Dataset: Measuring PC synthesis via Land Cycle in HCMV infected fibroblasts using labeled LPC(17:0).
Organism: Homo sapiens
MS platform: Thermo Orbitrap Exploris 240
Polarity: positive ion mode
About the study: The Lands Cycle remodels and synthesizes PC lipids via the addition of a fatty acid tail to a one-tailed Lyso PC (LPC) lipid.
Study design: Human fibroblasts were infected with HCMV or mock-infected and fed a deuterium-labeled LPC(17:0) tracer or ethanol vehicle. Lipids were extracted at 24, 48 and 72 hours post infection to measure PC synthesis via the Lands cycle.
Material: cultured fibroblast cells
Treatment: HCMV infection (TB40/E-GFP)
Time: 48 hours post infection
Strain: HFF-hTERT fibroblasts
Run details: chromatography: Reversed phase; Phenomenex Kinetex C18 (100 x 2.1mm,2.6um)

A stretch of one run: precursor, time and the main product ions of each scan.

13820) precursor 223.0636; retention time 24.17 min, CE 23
129.1490 (rel. int. 15), 214.8089 (rel. int. 14), 223.0635 (rel. int. 100)

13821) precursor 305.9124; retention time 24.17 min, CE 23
81.2964 (rel. int. 93), 125.2834 (rel. int. 91), 162.1230 (rel. int. 86), 167.9305 (rel. int. 98), 298.9148 (rel. int. 100)

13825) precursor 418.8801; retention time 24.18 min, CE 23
77.3855 (rel. int. 88), 89.1801 (rel. int. 92), 166.9432 (rel. int. 91), 264.7539 (rel. int. 90), 282.9054 (rel. int. 100)

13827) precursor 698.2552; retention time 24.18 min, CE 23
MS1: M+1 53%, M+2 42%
86.0158 (rel. int. 100), 90.9765 (rel. int. 100), 127.6194 (rel. int. 85), 241.4017 (rel. int. 83), 648.8628 (rel. int. 84)

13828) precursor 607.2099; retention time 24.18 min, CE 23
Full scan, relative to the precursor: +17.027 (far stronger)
113.0067 (rel. int. 91), 234.1993 (rel. int. 91), 321.3699 (rel. int. 100), 389.0528 (rel. int. 100), 555.4440 (rel. int. 94)

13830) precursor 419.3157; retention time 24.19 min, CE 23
237.9579 (rel. int. 60), 244.1614 (rel. int. 63), 326.0285 (rel. int. 61), 347.7026 (rel. int. 60), 350.8932 (rel. int. 100)

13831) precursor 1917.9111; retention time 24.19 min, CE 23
157.0160 (rel. int. 76), 498.3111 (rel. int. 81), 617.2545 (rel. int. 83), 649.2606 (rel. int. 83), 993.2529 (rel. int. 92), 1538.7581 (rel. int. 88), 1668.0741 (rel. int. 100), 1845.1075 (rel. int. 98)

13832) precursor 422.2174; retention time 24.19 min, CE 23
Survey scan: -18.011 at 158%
72.0309 (rel. int. 97), 147.8712 (rel. int. 86), 253.2838 (rel. int. 92), 256.3073 (rel. int. 82), 260.9350 (rel. int. 100), 394.4626 (rel. int. 86)

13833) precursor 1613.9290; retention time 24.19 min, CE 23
161.4024 (rel. int. 94), 175.1836 (rel. int. 74), 175.3389 (rel. int. 89), 194.8445 (rel. int. 85), 305.3612 (rel. int. 76), 330.2452 (rel. int. 83), 581.2148 (rel. int. 91), 795.0933 (rel. int. 85), 861.5974 (rel. int. 89), 911.9241 (rel. int. 100), 1166.1207 (rel. int. 84)

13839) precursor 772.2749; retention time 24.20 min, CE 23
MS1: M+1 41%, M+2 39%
190.1073 (rel. int. 91), 286.9787 (rel. int. 84), 356.3600 (rel. int. 100), 457.7075 (rel. int. 89), 485.8095 (rel. int. 82), 594.8377 (rel. int. 92)

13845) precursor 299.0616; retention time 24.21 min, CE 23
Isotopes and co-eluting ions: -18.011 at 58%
65.0915 (rel. int. 75), 69.9740 (rel. int. 74), 100.0776 (rel. int. 100), 148.0714 (rel. int. 95)

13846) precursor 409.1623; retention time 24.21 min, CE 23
60.9881 (rel. int. 23), 61.0719 (rel. int. 25), 67.5931 (rel. int. 25), 68.8594 (rel. int. 24), 90.5533 (rel. int. 24), 98.6588 (rel. int. 23), 101.2790 (rel. int. 23), 199.5047 (rel. int. 25), 409.1622 (rel. int. 100)

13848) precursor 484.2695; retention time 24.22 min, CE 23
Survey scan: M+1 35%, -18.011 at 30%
190.9037 (rel. int. 54), 251.0037 (rel. int. 51), 315.9246 (rel. int. 53), 386.8829 (rel. int. 52), 484.2745 (rel. int. 100)

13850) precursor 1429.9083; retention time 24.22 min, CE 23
334.3657 (rel. int. 58), 497.1927 (rel. int. 73), 759.3179 (rel. int. 68), 1003.7271 (rel. int. 69), 1090.9286 (rel. int. 62), 1182.6807 (rel. int. 81), 1393.6439 (rel. int. 100)

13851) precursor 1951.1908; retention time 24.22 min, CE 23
155.1157 (rel. int. 88), 190.7118 (rel. int. 73), 753.6337 (rel. int. 79), 819.0092 (rel. int. 100), 1046.1853 (rel. int. 75), 1056.0863 (rel. int. 78), 1056.3616 (rel. int. 75), 1350.4481 (rel. int. 83), 1651.1409 (rel. int. 75), 1749.2667 (rel. int. 91), 1777.0536 (rel. int. 77)

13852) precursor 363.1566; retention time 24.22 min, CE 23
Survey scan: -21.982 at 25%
75.0039 (rel. int. 17), 88.9782 (rel. int. 19), 233.0543 (rel. int. 34), 238.2320 (rel. int. 17), 294.8790 (rel. int. 18), 344.8126 (rel. int. 17), 363.1576 (rel. int. 100)

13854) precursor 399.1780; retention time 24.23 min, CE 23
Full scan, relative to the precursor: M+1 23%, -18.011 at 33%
68.9788 (rel. int. 3), 72.8984 (rel. int. 2), 142.1703 (rel. int. 2), 230.7613 (rel. int. 2), 261.2308 (rel. int. 2), 328.9665 (rel. int. 2), 384.7820 (rel. int. 2), 399.1778 (rel. int. 100)

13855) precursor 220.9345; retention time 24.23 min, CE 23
60.0183 (rel. int. 18), 61.9451 (rel. int. 14), 90.9766 (rel. int. 100), 165.1804 (rel. int. 15), 199.0879 (rel. int. 16), 209.1380 (rel. int. 14)

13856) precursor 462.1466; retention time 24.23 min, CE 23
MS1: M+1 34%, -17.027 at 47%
52.0068 (rel. int. 77), 72.9818 (rel. int. 76), 79.0014 (rel. int. 75), 84.0386 (rel. int. 88), 145.0704 (rel. int. 86), 169.0572 (rel. int. 100), 214.1057 (rel. int. 89), 228.8224 (rel. int. 82)

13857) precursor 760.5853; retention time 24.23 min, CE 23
88.9782 (rel. int. 11), 184.0735 (rel. int. 28), 200.0925 (rel. int. 11), 202.0887 (rel. int. 19), 221.0854 (rel. int. 18), 239.0952 (rel. int. 20), 281.0520 (rel. int. 29), 283.0478 (rel. int. 15), 299.0617 (rel. int. 100), 300.0640 (rel. int. 17), 301.0599 (rel. int. 38), 355.0711 (rel. int. 23), 356.0710 (rel. int. 18), 357.0690 (rel. int. 17), 359.0287 (rel. int. 19), 360.0284 (rel. int. 15), 361.0267 (rel. int. 26), 415.0372 (rel. int. 22), 416.0359 (rel. int. 16), 417.0367 (rel. int. 24), 418.0385 (rel. int. 17), 429.0887 (rel. int. 32), 430.0879 (rel. int. 31), 431.0861 (rel. int. 50), 439.3216 (rel. int. 12), 503.1068 (rel. int. 19), 504.1083 (rel. int. 24), 505.1060 (rel. int. 52)

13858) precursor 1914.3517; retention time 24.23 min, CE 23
163.8748 (rel. int. 55), 202.0657 (rel. int. 86), 202.0886 (rel. int. 100), 206.8513 (rel. int. 60), 238.2856 (rel. int. 63), 254.2628 (rel. int. 48), 268.4003 (rel. int. 55), 372.4962 (rel. int. 57), 467.2536 (rel. int. 58), 516.2977 (rel. int. 69), 1384.6584 (rel. int. 59)

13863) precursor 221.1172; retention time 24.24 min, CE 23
55.0568 (rel. int. 6), 76.0418 (rel. int. 6), 90.9767 (rel. int. 39), 102.8963 (rel. int. 6), 221.1173 (rel. int. 100)

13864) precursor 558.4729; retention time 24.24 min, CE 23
152.1024 (rel. int. 56), 202.0657 (rel. int. 91), 202.0887 (rel. int. 100), 395.6784 (rel. int. 59), 408.4396 (rel. int. 62), 456.4865 (rel. int. 61)

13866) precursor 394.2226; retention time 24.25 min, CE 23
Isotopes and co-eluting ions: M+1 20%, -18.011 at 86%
67.9745 (rel. int. 55), 73.8947 (rel. int. 52), 149.9770 (rel. int. 54), 202.0888 (rel. int. 100), 212.7672 (rel. int. 51), 274.0770 (rel. int. 72)

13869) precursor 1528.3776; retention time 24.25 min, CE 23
164.6600 (rel. int. 95), 233.0781 (rel. int. 88), 461.0934 (rel. int. 94), 544.8461 (rel. int. 93), 609.1730 (rel. int. 100), 865.8621 (rel. int. 92), 1105.1887 (rel. int. 94), 1281.2452 (rel. int. 95)

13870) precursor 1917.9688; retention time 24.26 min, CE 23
202.0887 (rel. int. 100), 255.7959 (rel. int. 54), 267.3507 (rel. int. 57), 328.4325 (rel. int. 62), 495.0127 (rel. int. 74), 536.1745 (rel. int. 63), 697.0602 (rel. int. 63), 891.3168 (rel. int. 62), 1087.7306 (rel. int. 65), 1389.0051 (rel. int. 62)

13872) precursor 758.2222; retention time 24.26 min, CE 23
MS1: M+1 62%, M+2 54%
98.1220 (rel. int. 4), 149.0453 (rel. int. 9), 153.1825 (rel. int. 4), 167.0551 (rel. int. 11), 202.0886 (rel. int. 9), 221.0851 (rel. int. 12), 225.0433 (rel. int. 10), 239.0953 (rel. int. 22), 281.0513 (rel. int. 28), 295.1035 (rel. int. 10), 297.0862 (rel. int. 5), 299.0619 (rel. int. 100), 341.0177 (rel. int. 7), 355.0694 (rel. int. 45), 359.0286 (rel. int. 40), 415.0367 (rel. int. 40), 429.0888 (rel. int. 64), 479.1921 (rel. int. 5), 503.1083 (rel. int. 67), 758.2235 (rel. int. 7)

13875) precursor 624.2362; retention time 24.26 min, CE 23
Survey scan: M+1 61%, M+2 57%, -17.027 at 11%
72.9347 (rel. int. 84), 72.9633 (rel. int. 100), 81.9453 (rel. int. 92), 269.7104 (rel. int. 86), 295.1018 (rel. int. 94), 314.9909 (rel. int. 98), 342.3539 (rel. int. 96), 353.8558 (rel. int. 98), 402.8135 (rel. int. 88), 421.8646 (rel. int. 87), 439.7849 (rel. int. 86), 508.2567 (rel. int. 95)

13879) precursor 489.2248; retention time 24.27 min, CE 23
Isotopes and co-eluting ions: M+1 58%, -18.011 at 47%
82.9371 (rel. int. 7), 134.9569 (rel. int. 8), 329.2775 (rel. int. 8), 359.2986 (rel. int. 7), 489.2245 (rel. int. 100)

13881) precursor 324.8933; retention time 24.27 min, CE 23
64.9131 (rel. int. 68), 149.1486 (rel. int. 66), 197.7681 (rel. int. 76), 202.0657 (rel. int. 100), 255.8137 (rel. int. 69)
